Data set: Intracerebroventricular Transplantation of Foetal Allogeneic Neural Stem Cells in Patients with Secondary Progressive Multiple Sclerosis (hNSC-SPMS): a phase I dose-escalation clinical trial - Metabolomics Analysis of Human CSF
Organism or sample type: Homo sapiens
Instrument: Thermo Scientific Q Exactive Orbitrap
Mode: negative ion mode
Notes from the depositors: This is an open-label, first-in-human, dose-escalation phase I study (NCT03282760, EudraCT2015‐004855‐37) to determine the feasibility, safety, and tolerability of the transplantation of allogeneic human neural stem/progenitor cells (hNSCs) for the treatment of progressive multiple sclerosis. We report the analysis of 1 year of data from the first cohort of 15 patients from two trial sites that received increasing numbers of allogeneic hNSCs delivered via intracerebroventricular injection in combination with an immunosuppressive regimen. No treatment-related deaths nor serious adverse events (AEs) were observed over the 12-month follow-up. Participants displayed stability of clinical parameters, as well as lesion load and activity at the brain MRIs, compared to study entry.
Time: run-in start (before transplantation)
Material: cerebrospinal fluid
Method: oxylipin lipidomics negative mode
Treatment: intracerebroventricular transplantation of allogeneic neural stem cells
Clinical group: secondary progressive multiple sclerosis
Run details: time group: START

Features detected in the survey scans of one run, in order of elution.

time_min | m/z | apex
0.92 | 133.040 | 1.5e5
0.92 | 151.050 | 1.4e5
0.92 | 162.066 | 1.3e5
0.92 | 175.062 | 1.2e5
0.92 | 107.024 | 1.2e5
0.92 | 160.051 | 1.0e5
0.92 | 138.066 | 9.3e4
0.92 | 140.046 | 9.1e4
0.92 | 119.024 | 8.7e4
0.92 | 135.055 | 8.6e4
0.92 | 152.046 | 8.5e4
0.92 | 164.046 | 8.4e4
0.92 | 187.062 | 8.4e4
0.92 | 174.886 | 7.9e4
0.92 | 149.046 | 7.8e4
0.92 | 178.062 | 7.5e4
0.92 | 180.077 | 7.3e4
0.92 | 113.034 | 7.3e4
0.92 | 116.024 | 7.2e4
0.92 | 128.870 | 6.3e4
0.92 | 149.035 | 4.7e4
0.92 | 216.089 | 4.5e4
0.92 | 150.030 | 4.5e4
0.92 | 286.862 | 4.1e4
0.92 | 146.866 | 4.0e4
0.92 | 144.869 | 3.9e4
0.92 | 288.859 | 3.8e4
0.93 | 110.035 | 1.2e5
0.93 | 112.039 | 6.8e4
0.93 | 296.891 | 5.2e4
0.93 | 110.023 | 4.6e4
0.93 | 207.836 | 3.9e4
0.93 | 120.019 | 3.8e4
0.93 | 130.867 | 3.8e4
0.93 | 141.030 | 3.6e4
0.93 | 217.073 | 3.5e4
0.93 | 135.019 | 2.8e4
0.94 | 122.035 | 2.4e5
0.94 | 146.035 | 7.5e4
0.94 | 195.113 | 4.9e4
0.94 | 230.900 | 4.5e4
0.94 | 172.051 | 3.9e4
0.94 | 131.875 | 3.5e4
0.94 | 142.995 | 3.1e4
0.94 | 203.057 | 3.0e4
0.94 | 312.927 | 2.7e4
0.94 | 184.062 | 2.5e4
0.94 | 148.051 | 3.1e5
0.94 | 181.050 | 1.9e5
0.94 | 163.062 | 1.8e5
0.94 | 162.019 | 1.1e5
0.94 | 157.051 | 1.1e5
0.94 | 177.077 | 8.1e4
0.94 | 154.927 | 8.0e4
0.94 | 306.919 | 6.3e4
0.94 | 129.878 | 5.7e4
0.94 | 126.880 | 5.4e4
0.94 | 228.903 | 5.3e4
0.94 | 127.873 | 5.2e4
0.94 | 205.073 | 5.1e4
0.94 | 172.062 | 4.7e4
0.94 | 205.839 | 4.6e4
0.94 | 154.898 | 4.4e4
0.94 | 325.888 | 4.4e4
0.94 | 222.088 | 4.3e4
0.94 | 142.040 | 4.2e4
0.94 | 173.868 | 4.1e4
0.94 | 214.073 | 4.0e4
0.94 | 158.035 | 4.0e4
0.94 | 114.018 | 3.9e4
0.94 | 231.089 | 3.8e4
0.94 | 199.062 | 3.8e4
0.94 | 190.073 | 3.7e4
0.94 | 228.089 | 3.7e4
0.94 | 298.888 | 3.7e4
0.94 | 239.009 | 3.4e4
0.94 | 144.966 | 2.6e4
0.95 | 134.035 | 2.5e5
0.95 | 145.051 | 1.6e5
0.95 | 131.035 | 1.3e5
0.95 | 107.035 | 1.3e5
0.95 | 118.040 | 1.0e5
0.95 | 139.050 | 1.0e5
0.95 | 238.932 | 8.8e4
0.95 | 174.067 | 8.7e4
0.95 | 111.019 | 8.4e4
0.95 | 192.077 | 7.6e4
0.95 | 170.870 | 4.8e4
0.95 | 191.057 | 4.7e4
0.95 | 126.030 | 4.6e4
0.95 | 128.877 | 4.3e4
0.95 | 137.046 | 3.8e4
0.95 | 170.943 | 3.7e4
0.95 | 204.077 | 3.5e4
0.95 | 195.077 | 3.5e4
0.95 | 196.061 | 3.1e4
0.95 | 177.011 | 2.8e4
0.95 | 181.061 | 2.8e4
0.96 | 127.050 | 1.8e5
0.96 | 142.065 | 1.0e5
0.96 | 176.900 | 3.7e4
0.96 | 148.949 | 3.1e4
0.96 | 172.867 | 2.6e4
0.96 | 104.953 | 6.4e4
0.96 | 510.852 | 4.0e4
0.96 | 156.066 | 3.5e4
0.97 | 292.987 | 5.8e4
0.97 | 423.933 | 4.7e4
0.98 | 208.953 | 6.4e4
0.98 | 360.974 | 3.8e4
0.98 | 228.942 | 2.6e4
0.98 | 122.024 | 2.6e4
0.98 | 225.915 | 5.0e4
0.98 | 224.999 | 4.5e4
0.98 | 155.950 | 2.7e4
0.98 | 251.115 | 2.2e4
0.99 | 144.958 | 2.7e4
0.99 | 161.961 | 1.2e5
0.99 | 293.883 | 3.4e4
0.99 | 152.071 | 3.3e4
0.99 | 125.899 | 2.6e4
1.00 | 261.942 | 2.7e5
1.00 | 167.019 | 1.6e5
1.00 | 291.885 | 6.0e4
1.00 | 183.897 | 5.1e4
1.00 | 104.927 | 4.9e4
1.00 | 240.929 | 3.5e4
1.00 | 213.025 | 3.5e4
1.00 | 384.935 | 3.2e4
1.00 | 363.881 | 2.7e4
1.00 | 150.012 | 2.7e4
1.01 | 102.956 | 1.6e5
1.01 | 280.989 | 1.1e5
1.01 | 287.942 | 4.1e4
1.01 | 136.909 | 4.0e4
1.01 | 200.949 | 4.0e4
1.01 | 150.988 | 3.9e4
1.01 | 411.959 | 3.7e4
1.01 | 226.966 | 3.1e4
1.01 | 744.141 | 2.6e4
1.02 | 139.907 | 4.7e4
1.02 | 379.906 | 4.2e4
1.02 | 226.997 | 2.7e4
1.02 | 181.071 | 2.2e4
1.03 | 138.055 | 1.2e5
1.03 | 267.929 | 1.0e5
1.03 | 245.947 | 9.8e4
1.03 | 357.924 | 7.8e4
1.03 | 191.082 | 3.8e4
1.03 | 136.931 | 3.0e4
1.03 | 150.055 | 3.0e4
1.03 | 244.898 | 3.0e4
1.03 | 225.897 | 2.9e4
1.03 | 122.060 | 2.2e4
1.03 | 248.961 | 1.4e5
1.03 | 335.917 | 8.2e4
1.03 | 189.956 | 5.3e4
1.03 | 145.966 | 4.9e4
1.03 | 156.958 | 3.9e4
1.03 | 254.917 | 2.7e4
1.03 | 319.873 | 2.5e4
1.03 | 585.982 | 2.5e4
1.03 | 211.108 | 2.4e4
1.04 | 213.049 | 5.3e4
1.04 | 182.896 | 2.4e4
1.04 | 139.087 | 2.4e4
1.04 | 138.889 | 2.1e4
1.04 | 394.891 | 2.1e4
1.04 | 191.057 | 2.0e4
1.05 | 316.948 | 8.2e4
1.05 | 196.971 | 2.7e4
1.05 | 326.904 | 2.7e4
1.05 | 158.081 | 7.1e4
1.05 | 290.940 | 4.8e4
1.05 | 595.121 | 2.5e4
1.05 | 223.120 | 2.4e4
1.05 | 231.931 | 2.4e4
1.06 | 194.973 | 6.4e4
1.06 | 180.899 | 6.0e4
1.06 | 138.030 | 2.8e4
1.06 | 447.894 | 2.4e4
1.06 | 197.902 | 2.4e4
1.07 | 163.087 | 7.4e4
1.07 | 136.894 | 6.3e4
1.07 | 144.045 | 2.4e4
1.08 | 149.071 | 1.4e5
1.08 | 131.035 | 1.1e5
1.08 | 143.045 | 9.5e4
1.08 | 161.071 | 4.1e4
1.08 | 232.120 | 2.7e4
1.08 | 256.121 | 2.7e4
1.08 | 122.071 | 2.5e4
1.08 | 242.105 | 2.5e4
1.08 | 158.035 | 2.3e4
1.08 | 274.132 | 2.3e4
1.08 | 383.977 | 9.1e4
1.08 | 219.979 | 3.4e4
1.08 | 190.062 | 2.6e4
1.08 | 223.109 | 2.2e4
1.09 | 243.085 | 6.0e4
1.09 | 361.995 | 6.0e4
1.09 | 308.078 | 4.4e4
1.09 | 216.980 | 3.9e4
1.09 | 259.999 | 3.9e4
1.09 | 321.018 | 3.6e4
1.09 | 236.985 | 3.2e4
1.09 | 187.133 | 2.7e4
1.09 | 315.060 | 2.6e4
1.09 | 121.059 | 2.5e4
1.09 | 271.228 | 2.5e4
1.09 | 237.005 | 2.4e4
1.10 | 229.069 | 2.3e5
1.10 | 257.101 | 1.6e5
1.10 | 247.014 | 7.9e4
1.10 | 206.951 | 7.3e4
1.10 | 209.950 | 5.9e4
1.10 | 237.014 | 4.7e4
1.10 | 175.988 | 4.1e4
1.10 | 172.990 | 3.7e4
1.10 | 389.006 | 3.4e4
1.10 | 261.978 | 2.9e4
1.10 | 174.077 | 2.2e4
1.10 | 253.031 | 3.1e4
1.10 | 256.974 | 2.8e4
1.11 | 245.104 | 3.7e4
1.11 | 125.898 | 2.5e4
1.11 | 447.064 | 2.3e4
1.12 | 188.082 | 7.2e4
1.12 | 269.101 | 3.1e4
1.12 | 191.057 | 2.8e4
1.12 | 151.070 | 2.7e4
1.12 | 137.023 | 2.6e4
1.12 | 275.151 | 2.5e4
1.12 | 259.120 | 3.4e4
1.12 | 162.995 | 2.1e4
1.12 | 285.065 | 2.1e4
1.13 | 263.104 | 9.2e4
1.13 | 129.029 | 2.3e4
1.14 | 150.066 | 3.0e5
1.14 | 131.035 | 1.3e5
1.14 | 141.066 | 9.0e4
1.14 | 108.055 | 2.9e4
1.14 | 214.073 | 2.3e4
1.14 | 125.071 | 2.0e5
1.14 | 204.114 | 4.8e4
1.14 | 198.078 | 3.2e4
1.14 | 257.176 | 2.3e4
1.14 | 256.121 | 2.2e4
1.14 | 242.105 | 2.2e4
1.15 | 312.927 | 2.6e4
1.15 | 204.089 | 2.6e4
1.16 | 193.109 | 4.4e4
1.16 | 228.089 | 2.6e4
1.16 | 141.030 | 2.5e4
1.16 | 258.136 | 2.1e4
1.16 | 148.949 | 2.1e4
1.16 | 244.998 | 5.3e4
1.16 | 236.104 | 4.0e4
1.16 | 232.109 | 3.3e4
1.16 | 396.891 | 2.6e4
1.16 | 125.899 | 2.5e4
1.17 | 168.077 | 7.1e4
1.17 | 137.046 | 2.6e4
1.17 | 171.946 | 2.4e4
1.17 | 152.082 | 4.2e4
1.17 | 238.120 | 2.5e4
1.17 | 181.072 | 2.4e4
1.17 | 447.894 | 2.3e4
1.17 | 244.898 | 2.0e4
1.18 | 122.024 | 2.5e4
1.18 | 250.120 | 2.2e4
1.18 | 137.891 | 2.2e4
1.19 | 200.093 | 2.3e4
1.19 | 160.087 | 2.3e4
1.20 | 297.901 | 3.8e4
1.20 | 285.065 | 2.4e4
1.20 | 169.086 | 2.3e4
1.20 | 215.129 | 2.1e4
1.21 | 165.066 | 9.2e4
1.21 | 201.113 | 3.5e4
1.21 | 209.093 | 3.1e4
1.21 | 168.066 | 3.0e4
1.21 | 260.916 | 2.5e4
1.21 | 154.995 | 2.2e4
1.21 | 225.007 | 2.4e5
1.21 | 226.007 | 3.2e4
1.21 | 108.055 | 2.4e4
1.21 | 189.113 | 2.2e4
1.22 | 241.069 | 6.0e4
1.22 | 254.927 | 4.6e4
1.22 | 130.086 | 2.5e4
1.22 | 165.019 | 2.3e4
1.23 | 187.014 | 9.6e4
1.23 | 186.929 | 5.4e4
1.23 | 261.914 | 4.7e4
1.23 | 189.011 | 2.9e4
1.23 | 195.051 | 2.1e4
1.23 | 227.004 | 2.6e4
1.23 | 180.923 | 2.0e4
1.24 | 197.043 | 1.3e5
1.24 | 241.119 | 3.9e4
1.24 | 132.044 | 2.7e4
1.25 | 136.893 | 5.3e4
1.25 | 259.014 | 2.7e4
1.25 | 180.973 | 1.1e5
1.25 | 341.908 | 2.1e4
1.26 | 178.993 | 2.1e4
1.26 | 169.086 | 2.1e4
1.27 | 190.928 | 1.3e5
1.27 | 128.071 | 3.3e4
1.27 | 114.074 | 2.1e4
1.29 | 360.974 | 2.0e4
1.29 | 181.098 | 7.9e4
1.29 | 297.244 | 2.9e4
1.29 | 196.971 | 2.5e4
1.29 | 175.087 | 2.4e4
1.29 | 162.048 | 2.0e4
1.30 | 229.144 | 2.3e4
1.31 | 186.865 | 2.2e4
1.31 | 384.936 | 2.1e4
1.31 | 246.125 | 2.0e4
1.32 | 394.891 | 2.4e4
1.32 | 199.058 | 4.0e4
1.32 | 205.098 | 2.5e4
1.32 | 223.109 | 2.3e4
1.32 | 567.089 | 2.1e4
1.33 | 189.030 | 2.3e4
1.33 | 431.124 | 2.0e4
1.34 | 131.035 | 9.3e4
1.34 | 186.113 | 4.3e4
1.34 | 225.897 | 2.9e4
1.34 | 286.970 | 2.4e4
1.34 | 151.087 | 5.5e4
1.34 | 140.082 | 3.1e4
1.34 | 183.066 | 2.1e4
1.35 | 155.082 | 1.4e5
1.35 | 206.972 | 3.8e4
1.35 | 365.888 | 3.1e4
1.35 | 139.087 | 3.0e4
1.35 | 197.902 | 2.5e4
1.35 | 585.982 | 2.3e4
1.36 | 183.113 | 5.1e4
1.36 | 188.949 | 4.0e4
1.36 | 123.945 | 2.7e4
1.36 | 327.922 | 2.4e4
1.36 | 114.074 | 2.2e4
1.36 | 129.029 | 2.1e4
1.36 | 153.102 | 7.5e4
1.36 | 152.978 | 5.4e4
1.36 | 144.958 | 3.8e4
1.36 | 184.097 | 3.0e4
1.36 | 132.066 | 3.0e4
1.36 | 198.936 | 2.2e4
1.36 | 369.961 | 2.0e4
1.37 | 140.071 | 1.2e5
1.37 | 226.966 | 2.9e4
1.38 | 329.901 | 4.5e4
1.38 | 258.916 | 2.6e4
1.38 | 596.011 | 2.6e4
1.38 | 307.856 | 2.3e4
1.38 | 391.073 | 2.5e4
1.38 | 213.124 | 2.5e4
1.38 | 239.140 | 2.2e4
1.38 | 273.136 | 2.2e4
1.38 | 250.156 | 2.1e4
1.38 | 257.914 | 2.1e4
1.39 | 326.904 | 2.6e4
1.39 | 310.855 | 2.2e4
1.39 | 154.995 | 2.2e4
1.40 | 137.071 | 2.0e5
1.40 | 127.087 | 2.0e5
1.40 | 136.893 | 4.7e4
1.40 | 397.889 | 3.9e4
1.40 | 189.007 | 3.5e4
1.40 | 207.113 | 3.4e4
1.40 | 247.963 | 2.9e4
1.40 | 164.930 | 2.8e4
1.40 | 187.941 | 2.4e4
1.40 | 587.979 | 2.3e4
1.40 | 283.265 | 2.2e4
1.40 | 178.977 | 1.4e5
1.40 | 169.097 | 7.5e4
1.40 | 124.039 | 6.1e4
1.40 | 154.086 | 5.6e4
1.40 | 211.108 | 3.0e4
1.40 | 231.967 | 2.2e4
1.40 | 237.136 | 2.1e4
1.40 | 137.891 | 2.0e4
1.41 | 138.030 | 2.2e4
1.42 | 179.936 | 6.3e4
1.42 | 303.989 | 4.3e4
1.42 | 182.082 | 3.6e4
1.42 | 249.978 | 3.0e4
1.42 | 310.931 | 3.0e4
1.42 | 181.897 | 2.9e4
1.42 | 266.151 | 2.0e4
1.43 | 283.083 | 4.9e4
1.43 | 328.904 | 3.6e4
1.43 | 180.114 | 2.5e4
1.44 | 233.947 | 3.6e4
